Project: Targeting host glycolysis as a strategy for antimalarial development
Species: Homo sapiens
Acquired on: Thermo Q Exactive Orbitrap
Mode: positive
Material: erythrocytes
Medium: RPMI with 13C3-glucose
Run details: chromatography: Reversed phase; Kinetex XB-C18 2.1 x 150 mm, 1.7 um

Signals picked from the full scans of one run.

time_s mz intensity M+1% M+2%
5 155.118 4.4e4 - -
7 116.090 5.4e4 - -
7 134.060 4.3e4 - -
7 103.059 3.8e4 - -
8 74.059 7.2e4 - -
8 131.123 6.0e4 - -
8 131.114 5.4e4 - -
8 85.102 5.1e4 - -
8 125.964 4.7e4 - -
8 179.143 4.2e4 - -
8 149.029 3.8e4 - -
9 157.061 4.6e4 - -
9 159.102 4.3e4 - -
9 201.123 5.5e4 - -
9 217.954 5.5e4 - -
9 149.117 5.3e4 - -
9 201.925 5.3e4 - -
9 168.066 5.2e4 - -
9 140.115 4.6e4 - -
9 155.975 4.5e4 - -
10 209.922 4.4e4 - -
11 171.113 6.0e4 - -
11 102.064 4.3e4 - -
11 67.055 4.2e4 - -
11 141.055 4.9e4 - -
12 149.017 4.7e4 - -
12 120.024 4.5e4 - -
12 182.093 4.0e4 - -
13 153.938 4.3e4 - -
13 194.081 4.1e4 - -
14 180.066 4.3e4 - -
15 103.051 3.9e4 - -
15 130.131 3.9e4 - -
16 126.092 4.3e4 - -
16 157.061 4.1e4 - -
17 220.118 1.4e5 - -
17 228.232 5.1e4 - -
18 131.123 5.4e4 - -
19 129.055 7.3e4 - -
19 100.080 6.5e4 - -
19 170.958 4.6e4 - -
20 150.055 5.4e4 - -
20 225.185 5.4e4 - -
20 195.994 5.3e4 - -
20 77.071 4.8e4 - -
20 155.933 4.2e4 - -
21 133.086 4.9e4 - -
22 141.055 4.9e4 - -
22 86.033 4.7e4 - -
22 209.922 4.7e4 - -
22 162.055 4.4e4 - -
22 67.055 4.4e4 - -
22 158.118 4.5e4 - -
23 180.066 5.7e4 - -
23 219.196 4.5e4 - -
24 98.962 3.9e4 - -
24 79.030 6.1e4 - -
24 131.123 5.1e4 - -
25 129.054 7.2e4 - -
25 126.925 5.7e4 - -
25 132.984 5.1e4 - -
26 217.954 4.9e4 - -
26 120.024 4.5e4 - -
26 77.071 4.4e4 - -
26 103.059 3.8e4 - -
26 171.102 7.5e4 - -
28 116.079 5.2e4 - -
28 142.050 3.4e4 - -
29 170.958 4.0e4 - -
30 175.075 4.7e4 - -
30 85.102 4.6e4 - -
30 129.055 6.7e4 - -
30 100.080 6.1e4 - -
30 87.064 4.1e4 - -
31 89.941 5.2e4 - -
31 129.070 5.1e4 - -
31 102.064 4.8e4 - -
31 85.041 3.9e4 - -
31 158.097 3.6e4 - -
32 297.083 5.2e4 - -
32 151.148 5.0e4 - -
32 131.071 5.0e4 - -
32 103.051 4.5e4 - -
32 129.054 6.8e4 - -
32 81.053 5.4e4 - -
32 186.906 5.2e4 - -
32 149.117 5.2e4 - -
32 172.097 4.9e4 - -
32 236.209 4.7e4 - -
34 153.938 5.5e4 - -
34 251.164 5.2e4 - -
34 74.063 9.1e4 - -
34 100.080 6.9e4 - -
34 131.123 5.8e4 - -
34 126.925 5.5e4 - -
34 85.085 5.4e4 - -
34 191.179 5.3e4 - -
34 86.033 4.5e4 - -
34 183.113 4.3e4 - -
35 152.115 4.6e4 - -
36 171.102 7.0e4 - -
37 329.005 5.0e4 - -
37 175.075 4.5e4 - -
37 101.035 4.3e4 - -
37 371.316 4.1e4 - -
38 129.055 6.2e4 - -
38 132.984 5.1e4 - -
38 170.958 5.0e4 - -
38 219.196 3.9e4 - -
39 284.961 4.7e4 - -
39 133.105 4.5e4 - -
39 140.115 4.2e4 - -
40 170.081 5.3e4 - -
40 150.055 4.1e4 - -
41 127.123 6.4e4 - -
41 87.064 4.0e4 - -
41 129.055 6.5e4 - -
41 131.123 5.0e4 - -
41 158.118 4.8e4 - -
41 77.071 4.5e4 - -
42 162.055 4.5e4 - -
43 171.102 7.6e4 - -
43 217.954 4.6e4 - -
43 105.070 4.5e4 - -
43 157.061 4.4e4 - -
43 155.934 4.4e4 - -
43 134.060 4.3e4 - -
43 118.066 3.9e4 - -
43 148.097 5.7e4 - -
43 195.994 5.2e4 - -
44 135.928 4.3e4 - -
45 129.055 6.6e4 - -
45 158.087 6.0e4 - -
45 179.143 4.8e4 - -
45 201.925 4.5e4 - -
46 286.958 4.8e4 - -
46 177.957 3.8e4 - -
47 209.922 4.7e4 - -
47 213.941 4.7e4 - -
47 74.063 7.7e4 - -
47 225.185 5.2e4 - -
47 178.058 4.7e4 - -
47 142.098 4.6e4 - -
47 144.138 4.0e4 - -
48 180.066 5.8e4 - -
48 100.014 4.7e4 - -
49 129.055 7.2e4 - -
49 133.086 4.9e4 - -
50 131.123 5.5e4 - -
50 125.964 4.5e4 - -
50 140.115 4.3e4 - -
50 172.097 4.0e4 - -
51 227.983 6.4e4 - -
51 90.508 5.7e4 - -
51 120.024 5.2e4 - -
51 141.055 5.0e4 - -
51 103.059 4.3e4 - -
52 108.518 5.6e4 - -
52 238.928 5.4e4 - -
52 157.061 4.8e4 - -
52 210.933 4.6e4 - -
52 98.014 4.0e4 - -
53 100.014 5.9e4 - -
55 83.038 3.8e5 - -
55 129.055 7.3e4 - -
55 112.967 6.1e4 - -
56 152.983 1.6e5 - -
56 79.028 7.2e4 - -
57 227.945 2.6e5 - -
57 153.017 2.4e5 - -
57 184.031 2.4e5 - -
57 193.048 2.3e5 - -
57 251.829 2.1e5 - -
57 101.978 2.1e5 - -
57 252.884 2.1e5 - -
57 207.986 2.0e5 - -
57 203.007 1.8e5 - -
57 112.986 1.7e5 - -
57 236.927 1.7e5 - -
57 250.961 1.7e5 - -
57 176.033 1.6e5 - -
57 145.001 1.5e5 - -
57 254.881 1.5e5 - -
57 184.970 1.5e5 - -
57 234.929 1.4e5 - -
57 76.965 1.1e5 - -
57 155.014 1.0e5 - -
57 91.028 9.4e4 - -
57 109.020 7.7e4 - -
57 205.097 7.6e4 - -
58 94.975 3.4e5 - -
58 163.045 3.4e5 - -
58 81.521 3.2e5 - -
58 97.992 3.2e5 - -
58 89.524 3.0e5 - -
58 112.539 2.8e5 - -
58 252.163 2.8e5 - -
58 262.913 2.6e5 - -
58 91.046 2.6e5 - -
58 146.996 2.5e5 - -
58 142.035 2.1e5 - -
58 192.062 2.1e5 - -
58 198.926 2.1e5 - -
58 108.558 2.0e5 - -
58 186.061 1.9e5 - -
58 225.937 1.8e5 - -
58 98.551 1.6e5 - -
58 248.953 1.6e5 - -
58 137.012 1.6e5 - -
58 121.986 1.5e5 - -
58 200.923 1.5e5 - -
58 160.046 1.4e5 - -
58 96.972 1.3e5 - -
58 170.066 1.2e5 - -
58 264.910 1.2e5 - -
58 120.981 1.2e5 - -
58 161.030 1.1e5 - -
58 115.012 8.6e4 - -
58 101.532 8.6e4 - -
58 103.051 7.7e4 - -
58 102.971 3.4e5 - -
58 256.984 2.7e5 - -
58 74.532 2.5e5 - -
58 77.009 2.5e5 - -
58 68.983 2.5e5 - -
58 85.089 2.4e5 - -
58 210.952 2.3e5 - -
58 93.603 2.0e5 - -
58 174.025 1.6e5 - -
58 173.079 1.6e5 - -
58 198.209 1.4e5 - -
58 74.034 1.3e5 - -
58 102.116 1.1e5 - -
58 97.512 9.1e4 - -
58 89.546 8.4e4 - -
58 167.005 8.1e4 - -
59 265.016 3.2e5 - -
59 164.067 3.1e5 - -
59 80.035 2.7e5 - -
59 223.989 2.4e5 - -
59 74.033 2.4e5 - -
59 217.047 2.0e5 - -
59 122.072 1.2e5 - -
59 215.126 1.1e5 - -
59 159.149 1.1e5 - -
59 95.546 1.0e5 - -
59 158.165 3.3e5 - -
59 171.099 2.9e5 - -
59 98.919 2.6e5 - -
59 168.445 2.5e5 - -
59 84.038 1.8e5 - -
59 213.146 1.7e5 - -
59 220.981 1.7e5 - -
59 71.532 1.5e5 - -
59 244.947 1.2e5 - -
59 204.221 1.1e5 - -
59 229.155 9.1e4 - -
60 278.889 1.8e5 - -
60 116.891 1.1e5 - -
60 346.877 9.8e4 - -
60 216.951 9.3e4 - -
61 318.938 1.9e5 - -
61 268.961 1.8e5 - -
61 123.595 1.8e5 - -
61 334.911 1.7e5 - -
61 201.072 1.5e5 - -
61 216.923 1.4e5 - -
61 402.899 1.1e5 - -
61 111.040 9.1e4 - -
61 414.865 8.2e4 - -
61 220.930 1.9e5 - -
61 386.925 8.8e4 - -
62 238.903 1.6e5 - -
62 442.865 1.5e5 - -
62 358.903 9.6e4 - -
62 430.839 9.5e4 - -
63 524.830 3.2e5 - -
63 508.855 3.0e5 - -
63 472.816 2.6e5 - -
63 660.804 2.4e5 - -
63 540.804 2.2e5 - -
63 340.932 2.2e5 - -
63 576.843 2.2e5 - -
63 458.839 2.2e5 - -
63 608.791 2.1e5 - -
63 676.779 2.0e5 - -
63 122.920 1.9e5 - -
63 644.830 1.8e5 - -
63 744.765 1.8e5 - -
63 560.868 1.7e5 - -
63 234.894 1.7e5 - -
63 138.032 1.6e5 - -
63 402.817 1.6e5 - -
63 390.851 1.5e5 - -
63 728.791 1.5e5 - -
63 268.840 1.5e5 - -
63 408.919 1.4e5 - -
63 374.877 1.4e5 - -
63 188.052 1.3e5 - -
63 103.000 1.2e5 - -
63 474.814 1.2e5 - -
63 812.752 1.2e5 - -
63 386.843 1.1e5 - -
63 404.828 1.1e5 - -
63 624.767 1.0e5 - -
63 454.830 1.0e5 - -
63 678.777 9.0e4 - -
63 152.947 8.9e4 - -
63 274.942 8.9e4 - -
63 484.781 3.2e5 - -
63 592.817 2.5e5 - -
63 384.846 2.3e5 - -
63 416.793 2.2e5 - -
63 452.833 2.2e5 - -
63 552.769 2.1e5 - -
63 486.778 2.0e5 - -
63 492.881 2.0e5 - -
63 336.844 2.0e5 - -
63 520.821 1.5e5 - -
63 760.738 1.3e5 - -
63 538.792 1.3e5 - -
63 106.027 1.2e5 - -
63 167.079 1.2e5 - -
63 368.872 1.1e5 - -
63 282.816 1.1e5 - -
63 436.859 1.0e5 - -
63 588.808 9.9e4 - -
63 828.727 9.7e4 - -
64 468.807 3.4e5 - -
64 400.820 3.3e5 - -
64 245.079 3.2e5 - -
64 536.795 2.5e5 - -
64 756.729 2.3e5 - -
64 688.743 2.2e5 - -
64 604.782 1.9e5 - -
64 704.717 1.8e5 - -
64 672.768 1.7e5 - -
64 554.766 1.7e5 - -
64 470.805 1.6e5 - -
64 568.743 1.6e5 - -
64 229.120 1.6e5 - -
64 636.730 1.5e5 - -
64 414.216 1.5e5 - -
64 740.756 1.4e5 - -
64 650.850 1.4e5 - -
64 720.691 1.4e5 - -
64 824.716 1.4e5 - -
64 129.053 1.4e5 - -
64 502.753 1.3e5 - -
64 638.727 1.3e5 - -
64 622.754 1.3e5 - -
64 692.753 1.3e5 - -
64 570.740 1.2e5 - -
64 432.767 1.1e5 - -
64 656.795 1.1e5 - -
64 79.991 1.0e5 - -
64 343.025 1.0e5 - -
64 319.113 1.0e5 - -
64 652.704 9.9e4 - -
64 313.036 8.8e4 - -
64 606.780 8.7e4 - -
64 858.662 8.6e4 - -
64 289.141 7.9e4 - -
65 818.773 2.8e5 - -
65 155.079 2.8e5 - -
65 108.949 2.5e5 - -
65 344.984 2.5e5 - -
65 768.758 2.5e5 - -
65 153.100 2.4e5 - -
65 430.914 2.1e5 - -
65 620.756 2.0e5 - -
65 280.819 1.9e5 - -
65 329.010 1.9e5 - -
65 772.704 1.9e5 - -
65 500.755 1.7e5 - -
65 201.089 1.5e5 - -
65 358.253 1.5e5 - -
65 418.791 1.4e5 - -
65 706.715 1.4e5 - -
65 788.678 1.3e5 - -
65 690.741 1.3e5 - -
65 840.690 1.3e5 - -
65 856.665 1.2e5 - -
65 808.742 1.2e5 - -
65 790.676 1.1e5 - -
65 842.689 1.1e5 - -
65 256.139 9.9e4 - -
65 564.920 9.0e4 - -
65 664.731 3.8e5 - -
65 882.668 3.7e5 - -
65 328.885 3.2e5 - -
65 596.743 3.1e5 - -
65 678.706 3.0e5 - -
65 816.679 3.0e5 - -
65 362.926 2.6e5 - -
65 582.863 2.6e5 - -
65 852.719 2.4e5 - -
65 734.812 2.3e5 - -
65 294.843 2.3e5 - -
65 223.025 2.1e5 - -
